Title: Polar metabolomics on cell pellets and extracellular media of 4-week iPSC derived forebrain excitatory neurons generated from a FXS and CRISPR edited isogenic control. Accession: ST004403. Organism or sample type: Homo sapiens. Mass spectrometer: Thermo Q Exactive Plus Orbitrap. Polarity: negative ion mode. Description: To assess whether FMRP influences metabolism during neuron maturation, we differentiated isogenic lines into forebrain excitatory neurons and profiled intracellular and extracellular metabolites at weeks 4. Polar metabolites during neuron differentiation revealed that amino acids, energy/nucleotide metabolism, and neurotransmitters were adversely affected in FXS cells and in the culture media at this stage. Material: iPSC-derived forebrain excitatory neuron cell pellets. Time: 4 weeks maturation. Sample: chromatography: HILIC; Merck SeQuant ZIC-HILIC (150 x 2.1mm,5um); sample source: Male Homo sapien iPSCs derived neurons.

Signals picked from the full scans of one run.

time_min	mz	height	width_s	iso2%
5.65	244.120	2.4e5	6	-
5.65	281.116	2.4e5	8	-
5.65	294.111	2.4e5	6	-
5.65	256.095	2.3e5	3	-
5.65	268.096	2.3e5	6	-
5.65	229.073	2.2e5	6	-
5.65	238.074	2.2e5	6	-
5.65	284.127	2.1e5	6	-
5.65	227.094	2.0e5	7	-
5.65	276.101	2.0e5	6	-
5.65	283.132	1.9e5	6	-
5.65	236.094	1.8e5	6	-
5.65	252.089	1.7e5	10	-
5.65	280.096	1.7e5	5	-
5.67	249.089	4.1e5	5	-
5.67	239.068	2.4e5	8	-
5.67	265.084	1.8e5	7	-
5.67	305.127	1.8e5	6	-
5.69	654.198	6.1e5	14	10
5.69	121.028	5.5e5	7	-
5.69	79.955	3.4e5	11	-
5.69	106.980	2.9e5	30	-
5.69	154.057	2.8e5	9	-
5.70	429.119	2.3e5	11	-
5.74	225.089	1.1e6	5	-
5.74	116.034	8.7e5	28	-
5.74	229.084	5.4e5	5	-
5.74	232.084	5.0e5	5	-
5.74	227.105	4.9e5	4	-
5.74	220.084	4.3e5	3	-
5.74	269.116	4.1e5	4	-
5.74	227.068	3.9e5	3	-
5.74	85.003	3.6e5	6	-
5.74	139.014	3.4e5	6	-
5.74	129.030	3.4e5	7	-
5.74	222.078	3.3e5	5	-
5.74	112.003	3.1e5	7	-
5.74	246.100	2.8e5	6	-
5.74	249.089	2.6e5	5	-
5.74	132.029	2.6e5	7	-
5.74	223.083	2.5e5	4	-
5.74	116.049	2.4e5	10	-
5.74	77.013	1.9e5	7	-
5.74	224.057	1.7e5	6	-
5.76	76.003	1.0e6	7	-
5.76	100.998	8.0e5	14	-
5.76	463.164	3.3e5	9	-
5.76	84.044	2.7e5	34	-
5.76	126.055	1.8e5	18	-
5.79	411.057	1.2e6	10	10
5.79	121.028	5.1e5	9	-
5.79	124.990	2.0e5	14	-
5.79	489.035	2.3e5	9	-
5.81	225.064	4.2e5	14	-
5.83	144.045	3.6e5	20	-
5.83	147.075	2.2e5	9	-
5.86	152.046	1.3e6	21	-
5.86	138.030	1.2e6	21	-
5.86	135.030	1.2e6	13	-
5.86	166.061	1.1e6	20	-
5.86	174.066	1.1e6	14	-
5.86	147.030	1.0e6	20	-
5.86	135.067	1.0e6	13	-
5.86	119.060	1.0e6	21	-
5.86	160.062	9.8e5	7	-
5.86	191.057	9.7e5	20	-
5.86	146.054	9.3e5	21	-
5.86	159.030	9.2e5	13	-
5.86	140.045	8.7e5	14	-
5.86	104.024	8.5e5	7	-
5.86	176.046	7.9e5	13	-
5.86	205.073	7.9e5	13	-
5.86	98.035	7.9e5	7	-
5.86	193.072	7.9e5	21	-
5.86	151.061	7.4e5	14	-
5.86	185.046	6.7e5	14	-
5.86	199.073	6.4e5	14	-
5.86	162.030	6.4e5	19	-
5.86	109.003	6.3e5	7	-
5.86	79.029	6.2e5	21	-
5.86	149.035	5.8e5	13	-
5.86	227.105	5.6e5	7	-
5.86	141.030	5.0e5	7	-
5.86	153.030	4.9e5	14	-
5.86	218.104	4.8e5	20	-
5.86	84.027	4.7e5	7	-
5.86	168.041	4.5e5	14	-
5.86	126.030	4.4e5	14	-
5.86	207.088	4.3e5	14	-
5.86	165.041	4.3e5	21	-
5.86	108.044	3.7e5	16	-
5.86	160.070	3.6e5	7	-
5.86	108.032	3.5e5	13	-
5.86	220.084	3.5e5	6	-
5.86	217.084	3.5e5	7	-
5.86	153.066	3.4e5	14	-
5.86	72.992	3.1e5	13	-
5.86	214.109	3.1e5	13	-
5.86	164.057	3.1e5	13	-
5.86	139.014	2.9e5	6	-
5.86	99.055	2.8e5	40	-
5.86	127.014	2.8e5	7	-
5.86	195.067	2.7e5	14	-
5.86	215.057	2.7e5	19	-
5.86	168.077	2.7e5	19	-
5.86	176.093	2.4e5	19	-
5.86	96.032	2.2e5	4	-
5.86	175.098	2.2e5	16	-
5.86	204.078	2.2e5	13	-
5.86	217.109	2.2e5	13	-
5.86	209.068	2.1e5	11	-
5.86	96.019	2.1e5	13	-
5.86	120.032	2.0e5	6	-
5.86	154.025	1.9e5	10	-
5.86	174.086	1.9e5	7	-
5.86	235.083	1.8e5	6	-
5.86	205.109	1.8e5	17	-
5.86	126.066	1.8e5	14	-
5.86	106.003	1.7e5	6	-
5.86	224.057	2.0e5	7	-
5.88	73.016	1.0e6	14	-
5.88	115.014	1.0e6	14	-
5.88	137.046	6.4e5	14	-
5.88	97.003	5.9e5	7	-
5.88	93.045	5.2e5	21	-
5.88	155.045	4.5e5	31	-
5.88	267.100	4.1e5	13	-
5.88	84.019	3.8e5	7	-
5.88	85.003	3.3e5	6	-
5.88	83.032	2.6e5	10	-
5.88	234.099	2.5e5	7	-
5.88	185.057	2.4e5	6	-
5.88	241.121	1.9e5	13	-
5.90	121.028	6.1e5	10	-
5.93	101.060	5.7e5	122	-
5.93	143.107	4.5e5	108	-
5.93	207.545	2.9e5	24	-
5.93	199.170	2.3e5	98	-
5.95	244.084	4.1e5	13	-
5.95	438.080	2.6e5	17	-
5.98	123.019	1.3e6	13	-
5.98	108.038	1.1e6	20	-
5.98	188.057	1.1e6	14	-
5.98	204.089	1.0e6	30	-
5.98	203.093	9.9e5	14	-
5.98	151.050	9.1e5	21	-
5.98	200.057	8.8e5	20	-
5.98	179.057	7.9e5	14	-
5.98	177.041	6.8e5	7	-
5.98	243.100	6.8e5	6	-
5.98	135.019	6.5e5	21	-
5.98	172.051	6.4e5	14	-
5.98	170.046	6.2e5	14	-
5.98	217.073	6.0e5	14	-
5.98	188.093	5.6e5	19	-
5.98	147.055	5.4e5	14	-
5.98	197.083	5.2e5	20	-
5.98	219.088	5.0e5	14	-
5.98	189.041	4.7e5	20	-
5.98	181.051	3.8e5	14	-
5.98	192.077	3.6e5	20	-
5.98	187.098	3.6e5	14	-
5.98	180.041	3.5e5	7	-
5.98	124.014	3.5e5	4	-
5.98	282.111	3.5e5	13	-
5.98	170.072	3.3e5	14	-
5.98	106.043	3.3e5	7	-
5.98	188.082	3.3e5	13	-
5.98	137.054	3.2e5	14	-
5.98	206.068	3.1e5	17	-
5.98	216.052	3.1e5	11	-
5.98	151.070	2.8e5	14	-
5.98	148.070	2.8e5	14	-
5.98	215.105	2.6e5	13	-
5.98	171.030	2.6e5	11	-
5.98	219.052	2.4e5	4	-
5.98	221.068	2.4e5	6	-
5.98	174.030	2.4e5	14	-
5.98	192.088	2.3e5	13	-
5.98	192.041	2.2e5	9	-
5.98	165.066	2.0e5	19	-
5.98	233.068	1.9e5	6	-
5.98	140.034	1.9e5	9	-
5.98	256.120	1.8e5	14	-
5.98	211.062	1.8e5	11	-
5.98	188.065	1.8e5	7	-
5.98	241.084	6.6e5	13	-
5.98	259.095	3.1e5	7	-
5.98	252.089	2.0e5	11	-
6.00	228.089	1.1e6	13	-
6.00	203.057	7.5e5	7	-
6.00	239.105	7.0e5	13	-
6.00	255.100	6.8e5	13	-
6.00	226.073	6.6e5	6	-
6.00	232.084	6.3e5	6	-
6.00	242.105	5.7e5	13	-
6.00	251.105	5.0e5	13	-
6.00	257.116	4.8e5	6	-
6.00	269.116	4.2e5	13	-
6.00	246.100	3.8e5	13	-
